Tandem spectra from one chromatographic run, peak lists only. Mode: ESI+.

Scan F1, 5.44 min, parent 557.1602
#1 283.049/999
#2 251.094/846
#3 195.098/653
#4 392.984/619
#5 298.080/595
#6 372.096/589
#7 358.073/510
#8 134.088/453
#9 225.065/416
#10 228.986/363
#11 540.418/296
#12 450.123/295
#13 374.097/250

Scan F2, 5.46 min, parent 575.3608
#1 493.348/999
#2 493.251/188
#3 411.130/181
#4 494.347/157
#5 104.992/84
#6 493.169/81
#7 135.095/75
#8 281.157/70
#9 501.462/49
#10 515.476/47
#11 547.543/35

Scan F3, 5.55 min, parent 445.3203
#1 315.178/999
#2 255.119/791
#3 97.065/787
#4 427.247/418
#5 385.346/351
#6 316.264/328
#7 280.932/235

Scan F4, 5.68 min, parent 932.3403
#1 100.113/999
#2 850.532/125
#3 101.114/103
#4 201.112/99
#5 791.470/61
#6 684.371/48

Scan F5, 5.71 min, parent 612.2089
#1 355.070/999
#2 281.052/593
#3 371.100/498
#4 429.092/330
#5 87.044/311
#6 309.232/215
#7 223.062/200
#8 223.133/195
#9 415.029/145
#10 558.563/141
#11 199.097/140
#12 327.160/123
#13 322.121/119
#14 281.088/118
#15 356.070/99
#16 578.137/75
#17 372.108/39

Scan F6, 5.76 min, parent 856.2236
#1 361.070/999
#2 184.073/993
#3 358.073/975
#4 357.072/902
#5 374.093/857
#6 286.040/812
#7 73.046/790
#8 375.096/761
#9 185.076/700
#10 359.059/689
#11 242.091/688
#12 483.343/670
#13 522.131/526
#14 283.051/499
#15 695.399/487
#16 148.068/443
#17 302.083/426
#18 150.042/316
#19 432.088/311
#20 433.089/295
#21 372.100/267
#22 281.046/229

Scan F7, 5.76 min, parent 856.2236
#1 374.096/999
#2 356.069/997
#3 358.065/727
#4 283.043/423
#5 357.073/394
#6 359.070/372
#7 375.092/326
#8 287.040/307
#9 167.051/284
#10 282.052/282
#11 447.115/267
#12 449.116/265
#13 431.089/245
#14 298.086/240
#15 821.201/203
#16 506.119/192

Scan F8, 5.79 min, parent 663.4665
#1 551.327/999
#2 495.260/859
#3 607.391/425
#4 132.083/399
#5 187.057/274
#6 169.103/235
#7 439.204/130
#8 496.267/117
#9 553.113/108
#10 104.992/105
#11 523.244/96

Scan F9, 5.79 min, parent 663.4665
#1 607.390/999
#2 403.188/411
#3 372.357/160
#4 608.392/112
#5 439.198/107
#6 628.472/100
#7 418.853/86

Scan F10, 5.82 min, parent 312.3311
#1 73.048/999
#2 209.117/589
#3 105.029/510
#4 253.085/154

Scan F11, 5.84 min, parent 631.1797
#1 100.111/999
#2 105.000/991
#3 83.084/793
#4 358.070/620
#5 119.015/467
#6 292.205/440
#7 376.101/403
#8 211.095/393
#9 346.211/372
#10 574.393/334
#11 131.082/308
#12 531.213/278
#13 375.052/244
#14 467.191/241
#15 432.097/226
#16 357.075/218
#17 224.068/188
#18 360.061/83

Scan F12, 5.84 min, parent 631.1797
#1 631.170/999
#2 100.114/383
#3 373.098/311
#4 532.415/285
#5 571.343/149
#6 111.117/100
#7 104.999/97
#8 508.092/86
#9 433.882/64
#10 573.415/54
#11 416.216/53

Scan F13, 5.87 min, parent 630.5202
#1 531.404/999
#2 100.113/300
#3 105.001/274
#4 532.412/260
#5 345.207/224
#6 283.046/211
#7 222.082/146
#8 85.100/143
#9 273.189/119
#10 373.103/65
#11 149.135/64
#12 507.104/54
#13 532.506/53
#14 138.139/36
#15 187.996/34
#16 467.414/32

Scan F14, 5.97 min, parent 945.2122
#1 945.202/999
#2 872.660/146
#3 646.486/119
#4 772.378/101
#5 853.559/98

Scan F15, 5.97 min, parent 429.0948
#1 165.090/999
#2 73.047/419
#3 219.139/385
#4 89.060/276
#5 201.129/272
#6 139.110/208
#7 189.126/165
#8 179.181/160
#9 207.032/160
#10 410.437/134
#11 275.195/131
#12 205.122/102
#13 177.091/82
#14 163.108/64
#15 371.166/52

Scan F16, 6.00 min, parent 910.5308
#1 637.095/999
#2 842.466/649
#3 645.477/588
#4 828.551/453
#5 487.309/431
#6 844.524/369
#7 356.076/337
#8 725.013/328
#9 685.007/232
#10 852.553/222

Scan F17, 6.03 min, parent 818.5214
#1 184.074/999
#2 759.437/94
#3 86.096/71
#4 185.077/48
#5 162.956/30

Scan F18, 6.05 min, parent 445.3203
#1 445.316/999
#2 224.069/170
#3 81.070/134
#4 85.100/65
#5 181.125/42

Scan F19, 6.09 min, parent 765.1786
#1 184.073/999
#2 358.065/245
#3 623.500/194
#4 624.506/194
#5 225.061/187
#6 223.061/151
#7 339.288/147
#8 338.276/134
#9 117.071/126
#10 89.059/84
#11 203.179/75
#12 359.064/72
#13 356.072/66
#14 185.075/64
#15 667.543/61
#16 360.064/52
#17 266.995/51
#18 372.100/50
#19 373.103/48
#20 374.101/45
#21 705.935/44
#22 431.085/39

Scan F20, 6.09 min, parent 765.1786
#1 624.501/999
#2 184.074/723
#3 623.505/532
#4 372.104/424
#5 433.085/383
#6 359.063/376
#7 342.245/260
#8 374.099/258
#9 356.073/223
#10 373.097/219
#11 225.059/217
#12 357.064/210
#13 228.982/199
#14 439.263/185
#15 125.057/185
#16 375.093/166
#17 281.048/163
#18 432.080/161
#19 343.011/154
#20 339.287/151
#21 450.112/150
#22 431.090/130

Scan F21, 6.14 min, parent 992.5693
#1 828.551/999
#2 829.550/217
#3 845.529/173
#4 645.487/148
#5 830.561/105
#6 886.511/78
#7 803.534/77
#8 86.098/70
#9 949.444/65
#10 489.058/44
#11 770.483/40

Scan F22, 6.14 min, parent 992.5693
#1 828.550/999
#2 829.556/226
#3 910.548/190
#4 125.057/119
#5 769.479/96
#6 911.639/51
#7 828.288/38

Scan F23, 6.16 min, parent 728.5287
#1 728.521/999
#2 104.105/120
#3 546.472/104
#4 545.452/63
#5 592.137/43
#6 669.432/21

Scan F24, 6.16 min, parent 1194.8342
#1 828.546/999
#2 729.289/610
#3 897.465/397
#4 755.539/339
#5 563.228/301
#6 854.560/299
#7 829.549/279
#8 769.478/232
#9 754.538/178
#10 841.407/175
#11 388.395/156
#12 785.345/148
#13 787.471/136

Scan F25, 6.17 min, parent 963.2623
#1 355.070/999
#2 221.085/340
#3 281.052/323
#4 429.089/311
#5 341.016/229
#6 503.101/191
#7 415.036/159
#8 778.530/149
#9 207.035/144
#10 549.020/117
#11 828.539/111
#12 645.495/95
#13 521.365/90
#14 817.542/90
#15 662.526/85
#16 855.581/80
#17 888.500/77
#18 881.600/68
#19 489.064/61

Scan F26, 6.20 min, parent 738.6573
#1 184.073/999
#2 738.647/855
#3 597.489/500
#4 598.490/118
#5 323.236/106
#6 343.317/50
#7 119.088/42
#8 184.046/35

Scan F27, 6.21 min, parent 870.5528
#1 811.468/999
#2 520.323/234
#3 86.095/227
#4 69.072/190
#5 478.326/160
#6 812.471/149
#7 437.197/97
#8 791.470/97
#9 596.009/86
#10 854.562/72
#11 788.562/68

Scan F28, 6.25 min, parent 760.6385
#1 184.074/999
#2 185.077/222
#3 186.079/93
#4 60.081/76
#5 125.000/65
#6 701.557/64
#7 372.101/58
#8 355.065/45
#9 358.057/39
#10 415.037/36
#11 127.004/36
#12 429.082/34
#13 535.303/34
#14 371.110/34
#15 283.044/30

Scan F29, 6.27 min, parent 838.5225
#1 780.549/999
#2 781.554/326
#3 86.097/298
#4 283.050/292
#5 838.522/269
#6 372.105/201
#7 358.069/180
#8 343.016/140
#9 373.102/112
#10 433.089/109
#11 753.555/102
#12 360.065/96
#13 756.536/91
#14 357.068/85
#15 721.481/85
#16 656.501/84
#17 223.062/80
#18 430.091/78
#19 431.099/66
#20 836.504/60
#21 755.532/60
#22 284.047/59

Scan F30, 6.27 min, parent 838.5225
#1 838.511/999
#2 780.553/319
#3 653.550/212
#4 372.103/137
#5 374.106/137
#6 430.085/134
#7 345.010/126
#8 781.548/99
#9 830.552/98
#10 449.115/85
#11 447.114/83
#12 357.064/68
#13 822.543/67
#14 253.945/66
#15 375.102/57
#16 125.001/57
#17 448.109/54
#18 446.119/53
#19 248.988/52
#20 355.070/45
#21 757.166/40
#22 373.103/37

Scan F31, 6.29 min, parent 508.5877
#1 73.065/999
#2 209.116/856
#3 281.172/352
#4 252.163/314
#5 251.161/292
#6 341.018/275
#7 92.053/238
#8 175.110/230
#9 135.080/180
#10 195.096/141
#11 173.097/132

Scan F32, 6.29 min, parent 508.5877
#1 508.581/999
#2 209.119/280
#3 251.163/187
#4 73.064/147
#5 401.977/120
#6 417.842/113
#7 210.120/83
#8 223.133/72
#9 131.018/50
#10 453.178/39
#11 282.173/32
#12 173.095/22

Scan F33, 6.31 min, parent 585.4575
#1 585.450/999
#2 89.060/126
#3 508.415/106
#4 473.330/82
#5 133.085/68
#6 387.267/46

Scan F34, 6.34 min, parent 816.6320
#1 184.073/999
#2 758.568/694
#3 675.537/598
#4 676.538/248
#5 776.601/84
#6 757.479/84
#7 780.544/84
#8 71.048/71
#9 673.514/71
#10 806.549/69
#11 769.470/67
#12 478.320/67
#13 281.053/66
#14 145.998/65
#15 797.512/59
#16 86.097/48
#17 756.497/45
#18 759.576/42
#19 355.070/42
#20 758.496/38
#21 163.145/34
#22 637.085/33

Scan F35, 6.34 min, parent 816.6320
#1 758.569/999
#2 675.532/259
#3 184.074/108
#4 806.567/75
#5 804.544/69
#6 759.568/64
#7 86.097/43
#8 520.321/43
#9 462.950/42
#10 780.556/36
#11 757.510/31

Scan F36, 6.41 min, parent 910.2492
#1 355.070/999
#2 357.069/931
#3 371.101/881
#4 430.094/771
#5 372.105/719
#6 373.098/619
#7 429.087/547
#8 431.091/493
#9 281.056/456
#10 447.120/433
#11 343.015/419
#12 857.579/379
#13 834.596/371
#14 446.119/325
#15 266.999/312
#16 356.069/310
#17 505.110/260
#18 283.051/258
#19 503.102/244
#20 445.118/219
#21 852.605/207
#22 297.086/205

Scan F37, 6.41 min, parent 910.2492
#1 371.101/999
#2 447.117/616
#3 373.098/452
#4 357.063/365
#5 446.119/296
#6 372.102/288
#7 355.069/277
#8 445.123/240
#9 298.086/173
#10 521.138/156
#11 429.086/155
#12 835.605/144
#13 431.757/133
#14 800.123/132
#15 505.105/123
#16 281.052/107
#17 223.064/89
#18 343.013/82
#19 833.549/75
#20 184.074/70
#21 341.017/69
#22 225.059/67

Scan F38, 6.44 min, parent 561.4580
#1 263.164/999
#2 291.156/861
#3 258.216/848
#4 86.095/510
#5 195.120/429
#6 311.254/427
#7 292.165/381
#8 517.451/363
#9 483.885/352
#10 285.243/339
#11 307.227/313
#12 333.270/221
#13 316.120/170
#14 309.174/132

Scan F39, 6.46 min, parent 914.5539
#1 856.578/999
#2 857.583/348
#3 914.542/344
#4 357.066/262
#5 797.498/121
#6 782.575/109
#7 284.048/104
#8 359.065/85
#9 771.490/83
#10 86.094/79
#11 508.094/78
#12 673.511/78
#13 832.583/74
#14 432.084/67
#15 864.563/63
#16 831.570/54
#17 431.085/48
#18 447.116/47
#19 374.105/46
#20 773.495/43
#21 858.592/40
#22 556.287/32

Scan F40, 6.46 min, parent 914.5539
#1 914.545/999
#2 856.578/193
#3 832.578/178
#4 299.075/89
#5 797.504/87
#6 798.530/81
#7 86.094/79
#8 649.519/69
#9 375.085/69
#10 356.073/60
#11 284.044/60
#12 840.540/56
#13 758.555/51
#14 374.096/41

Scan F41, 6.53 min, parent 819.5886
#1 184.074/999
#2 678.552/506
#3 782.564/404
#4 761.588/330
#5 86.097/196
#6 797.513/170
#7 760.581/149
#8 783.569/141
#9 677.552/98
#10 723.494/84
#11 673.516/77
#12 798.507/72
#13 226.065/62
#14 674.514/60
#15 129.091/58
#16 679.565/58
#17 185.078/46
#18 312.240/42
#19 637.513/33
#20 600.506/33
#21 125.001/33
#22 782.493/33

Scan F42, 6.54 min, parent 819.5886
#1 678.552/999
#2 761.588/988
#3 782.567/734
#4 783.569/260
#5 184.074/121
#6 762.588/83
#7 599.502/81
#8 761.796/70
#9 808.581/60
#10 503.106/60
#11 568.051/49
#12 723.496/49
#13 784.572/49
#14 724.496/47
#15 505.096/36

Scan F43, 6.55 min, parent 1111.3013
#1 429.089/999
#2 355.071/729
#3 221.085/401
#4 281.052/311
#5 341.018/170
#6 295.101/158
#7 415.036/145
#8 430.089/111
#9 783.577/108
#10 577.128/98
#11 416.033/89
#12 267.002/89
#13 369.120/88
#14 444.144/72
#15 222.088/67
#16 511.437/58
#17 782.570/50
#18 725.490/42
#19 812.585/36
#20 356.065/32

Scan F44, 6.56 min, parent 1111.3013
#1 355.070/999
#2 429.086/894
#3 281.050/710
#4 238.192/325
#5 503.108/172
#6 73.044/166
#7 221.086/163
#8 430.085/152
#9 1111.286/134
#10 370.117/102
#11 356.075/99
#12 207.034/82
#13 295.101/65
#14 265.018/63
#15 623.047/55
#16 577.918/50

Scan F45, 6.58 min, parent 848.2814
#1 355.071/999
#2 184.073/945
#3 371.100/370
#4 445.122/336
#5 429.089/258
#6 281.052/229
#7 356.069/155
#8 430.089/118
#9 341.017/112
#10 446.124/101
#11 372.102/87
#12 73.046/75
#13 504.112/55
#14 223.065/54
#15 124.998/54
#16 415.032/49
#17 86.097/49
#18 282.051/44
#19 207.032/37
#20 802.625/35
#21 117.092/33
#22 297.082/32

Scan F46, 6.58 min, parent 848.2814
#1 371.100/999
#2 445.119/677
#3 848.271/444
#4 355.071/313
#5 297.081/235
#6 429.090/121
#7 372.102/112
#8 519.143/109
#9 281.052/107
#10 184.072/83
#11 86.097/79
#12 341.017/77
#13 622.805/63
#14 733.615/58
#15 446.113/55
#16 382.793/51
#17 503.109/49
#18 81.069/42
#19 223.061/37
#20 371.414/36
#21 508.364/31

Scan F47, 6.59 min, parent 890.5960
#1 808.585/999
#2 809.584/328
#3 86.097/132
#4 100.076/93
#5 651.539/73
#6 749.514/72
#7 668.131/71
#8 356.070/68
#9 625.523/68
#10 185.075/61
#11 228.269/59
#12 229.083/59
#13 863.538/57
#14 355.066/56
#15 833.583/50
#16 603.531/41
#17 806.575/37
#18 750.524/36
#19 396.162/30

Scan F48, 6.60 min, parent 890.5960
#1 890.587/999
#2 808.581/614
#3 809.584/315
#4 140.070/145
#5 532.106/114
#6 373.096/94
#7 508.848/61
#8 864.567/55
#9 428.124/42
#10 314.936/42

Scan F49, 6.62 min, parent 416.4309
#1 324.364/999
#2 91.054/944
#3 265.130/204

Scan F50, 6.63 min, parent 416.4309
#1 91.056/999
#2 66.040/452
#3 175.112/411
#4 83.049/361
#5 385.182/301
#6 221.135/297
#7 121.099/217
#8 319.286/180

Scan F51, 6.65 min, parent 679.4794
#1 679.470/999
#2 663.452/581
#3 501.088/96
#4 95.084/67
#5 83.087/54
#6 217.124/49

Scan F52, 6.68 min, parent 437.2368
#1 377.265/999
#2 307.158/884
#3 209.118/800
#4 339.154/439
#5 358.932/403
#6 155.072/304
#7 239.147/201
#8 240.063/171

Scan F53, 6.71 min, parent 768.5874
#1 768.587/999
#2 627.538/734
#3 709.516/488
#4 686.434/249
#5 81.032/180
#6 724.486/108
#7 433.260/105
#8 513.284/102
#9 86.096/101
#10 685.426/91
#11 407.309/87
#12 495.370/78
#13 414.232/77
#14 563.535/63
#15 281.103/62
#16 341.304/60
#17 187.133/47
#18 710.523/46
#19 628.536/40
#20 585.530/35

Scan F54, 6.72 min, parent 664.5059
#1 552.332/999
#2 608.394/957
#3 664.498/736
#4 496.269/567
#5 495.262/247
#6 551.328/152
#7 609.399/127
#8 352.233/74
#9 440.206/66
#10 553.339/64
#11 71.085/62
#12 439.210/52
#13 383.139/49
#14 123.039/48
#15 497.274/45
#16 79.055/39
#17 109.063/33
#18 115.093/33
#19 409.255/32
#20 233.100/30

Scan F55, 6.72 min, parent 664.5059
#1 664.498/999
#2 608.394/438
#3 552.329/207
#4 496.266/79
#5 609.391/67
#6 607.391/62
#7 495.268/58
#8 551.324/38
#9 307.249/36
#10 233.034/35
#11 440.210/32
#12 352.234/27
#13 439.209/23
#14 408.263/23
#15 434.869/22
#16 608.879/20
#17 328.081/18
#18 187.145/18
#19 525.892/16
#20 501.369/15
#21 365.338/14

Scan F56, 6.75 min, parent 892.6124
#1 810.600/999
#2 811.597/235
#3 780.582/54
#4 641.070/48
#5 287.010/46
#6 445.160/46
#7 327.091/45
#8 86.096/43
#9 875.419/32
#10 429.081/31
#11 445.118/30

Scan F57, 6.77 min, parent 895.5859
#1 810.597/999
#2 811.600/250
#3 301.214/186
#4 751.516/175
#5 837.621/137
#6 752.525/110
#7 71.074/77
#8 813.611/65
#9 565.047/63
#10 627.531/58
#11 838.615/53

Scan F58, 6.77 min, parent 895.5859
#1 895.574/999
#2 810.596/292
#3 238.080/75
#4 813.618/73
#5 228.987/67
#6 811.603/35

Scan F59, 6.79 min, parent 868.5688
#1 810.598/999
#2 751.521/108
#3 811.599/106
#4 786.596/105
#5 791.524/61
#6 784.555/44
#7 79.054/39
#8 146.978/35
#9 643.522/35

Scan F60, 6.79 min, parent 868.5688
#1 868.558/999
#2 810.593/120
#3 76.075/73
#4 818.555/40
#5 665.500/36
#6 811.606/33
#7 146.982/24
#8 271.115/20
#9 777.042/15

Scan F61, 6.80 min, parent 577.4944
#1 282.000/999
#2 95.083/796
#3 491.825/579
#4 355.070/526
#5 81.072/493
#6 64.977/450
#7 313.273/426
#8 356.066/328
#9 561.444/325
#10 321.288/302
#11 291.288/262
#12 265.211/211

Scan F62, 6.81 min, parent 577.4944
#1 355.069/999
#2 228.089/365
#3 108.075/359
#4 561.450/284

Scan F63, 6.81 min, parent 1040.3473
#1 355.069/999
#2 429.090/891
#3 281.051/670
#4 371.102/542
#5 341.017/462
#6 445.121/366
#7 503.100/306
#8 430.091/281
#9 656.855/203
#10 281.102/173
#11 831.157/153
#12 207.032/147
#13 447.125/138
#14 1008.698/134
#15 148.065/132
#16 415.039/121
#17 446.125/109
#18 768.552/108
#19 519.138/97
#20 73.046/95
#21 221.081/90
#22 266.991/85

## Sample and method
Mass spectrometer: 6560 Q-TOF LC/MS
Study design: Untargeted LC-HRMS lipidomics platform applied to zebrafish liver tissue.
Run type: pooled QC
Project: Lipidomics of zebrafish liver tissues
Tags: lipidomics
Accession: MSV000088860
